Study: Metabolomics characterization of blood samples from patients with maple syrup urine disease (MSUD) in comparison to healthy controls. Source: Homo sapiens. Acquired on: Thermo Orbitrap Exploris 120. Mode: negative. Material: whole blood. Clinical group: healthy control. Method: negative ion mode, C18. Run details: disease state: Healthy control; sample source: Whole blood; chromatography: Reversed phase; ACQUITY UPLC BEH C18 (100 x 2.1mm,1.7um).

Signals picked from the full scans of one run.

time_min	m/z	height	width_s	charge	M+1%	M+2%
2.14	417.1931	7.9e4	3	-	-	-
2.14	865.5794	6.9e4	21	-	-	-
2.14	407.2807	6.3e4	11	-	-	-
2.14	526.2475	5.6e4	2	-	-	-
2.14	117.0557	5.1e4	2	-	-	-
2.14	635.3787	4.8e4	2	-	-	-
2.14	158.9409	1.2e5	5	-	-	-
2.14	409.0995	9.1e4	2	-	-	-
2.14	374.1643	8.0e4	3	-	-	-
2.14	131.9475	7.9e4	5	-	-	-
2.14	416.1972	5.9e4	3	-	-	-
2.15	313.1757	4.4e5	4	-	-	-
2.15	211.1704	3.4e5	2	-	-	-
2.15	389.2698	2.1e5	6	1	24	-
2.15	432.2175	9.0e4	4	-	-	-
2.15	673.4813	7.1e4	14	-	-	-
2.15	369.1273	7.0e4	4	-	-	-
2.15	394.1517	6.8e4	3	-	-	-
2.15	317.2123	6.5e4	8	-	-	-
2.15	395.1301	6.3e4	3	-	-	-
2.15	122.0236	4.5e4	2	-	-	-
2.15	380.1595	4.4e4	3	-	-	-
2.15	165.0409	3.3e5	4	-	-	-
2.15	435.3115	1.5e5	7	-	-	-
2.15	857.5183	1.1e5	15	-	-	-
2.15	499.1789	5.6e4	1	-	-	-
2.15	321.2201	5.3e4	2	-	-	-
2.15	216.0384	5.2e4	2	-	-	-
2.15	805.5788	5.1e4	3	-	-	-
2.15	244.1999	4.7e4	2	-	-	-
2.16	89.0244	6.8e5	9	-	-	-
2.16	396.1463	4.5e5	4	-	-	-
2.16	421.2267	3.3e5	3	1	25	-
2.16	457.3536	1.2e5	3	-	-	-
2.16	488.1280	1.1e5	3	-	-	-
2.16	679.0632	1.0e5	3	-	-	-
2.16	830.5919	9.3e4	18	-	-	-
2.16	409.1458	8.9e4	6	-	-	-
2.16	752.5586	4.9e4	5	-	-	-
2.16	600.3309	2.2e5	2	1	30	-
2.16	283.2280	1.8e5	8	-	-	-
2.16	431.1930	1.1e5	9	-	-	-
2.16	698.5131	9.2e4	21	1	45	-
2.16	411.3117	7.1e4	6	-	-	-
2.16	240.9249	6.0e4	8	-	-	-
2.16	412.1202	5.7e4	3	-	-	-
2.16	804.6126	5.3e4	11	-	-	-
2.17	101.9337	7.8e5	1	-	-	-
2.17	343.2661	7.6e5	3	1	19	-
2.17	619.2891	5.9e5	3	1	35	8
2.17	387.2732	2.6e5	3	1	21	-
2.17	481.3537	2.3e5	6	-	-	-
2.17	668.4564	2.1e5	10	1	59	-
2.17	342.2696	1.8e5	2	-	-	-
2.17	399.1844	1.3e5	2	-	-	-
2.17	386.2768	1.2e5	3	-	-	-
2.17	699.4971	9.8e4	10	1	48	-
2.17	629.0031	8.1e4	4	-	-	-
2.17	568.9819	7.0e4	3	-	-	-
2.17	617.0630	6.8e4	4	-	-	-
2.17	347.2591	6.3e4	4	-	-	-
2.17	700.5290	6.1e4	5	-	-	-
2.17	82.0285	4.9e4	7	-	-	-
2.17	285.2710	4.6e4	3	-	-	-
2.17	146.9660	8.1e5	16	-	-	-
2.17	249.1860	7.4e5	3	1	18	-
2.17	235.1704	2.5e5	4	-	-	-
2.17	505.3539	1.2e5	5	-	-	-
2.17	275.1687	6.3e4	2	-	-	-
2.17	498.2628	5.9e4	2	-	-	-
2.17	563.2683	5.9e4	4	-	-	-
2.17	436.3151	5.8e4	4	-	-	-
2.17	462.3308	5.8e4	15	-	-	-
2.18	465.3587	6.8e5	12	1	34	-
2.18	291.2002	1.6e5	6	-	-	-
2.18	341.2697	1.3e5	5	-	-	-
2.18	469.3536	6.6e4	6	-	-	-
2.18	786.5288	5.3e4	11	-	-	-
2.18	475.1750	5.3e4	6	-	-	-
2.18	437.3274	3.5e5	6	1	30	-
2.18	451.3430	1.6e5	6	1	30	-
2.18	183.0125	1.3e5	8	-	-	-
2.18	656.0224	1.2e5	3	-	-	-
2.18	565.2841	8.7e4	6	-	-	-
2.18	437.2738	7.5e4	9	-	-	-
2.18	425.3273	7.1e4	9	-	-	-
2.18	705.1939	6.7e4	3	-	-	-
2.18	85.0295	6.5e4	14	-	-	-
2.18	423.1614	6.2e4	3	-	-	-
2.18	791.5496	6.2e4	3	-	-	-
2.18	77.7925	5.4e4	2	-	-	-
2.19	425.1097	3.3e5	3	1	21	-
2.19	407.1875	3.2e5	4	1	24	-
2.19	670.0377	2.5e5	3	-	-	-
2.19	438.2700	2.1e5	15	-	-	-
2.19	441.3586	1.4e5	2	-	-	-
2.19	544.2682	1.4e5	4	-	-	-
2.19	515.1889	1.4e5	3	-	-	-
2.19	81.2964	9.4e4	1	-	-	-
2.19	487.3428	9.3e4	6	-	-	-
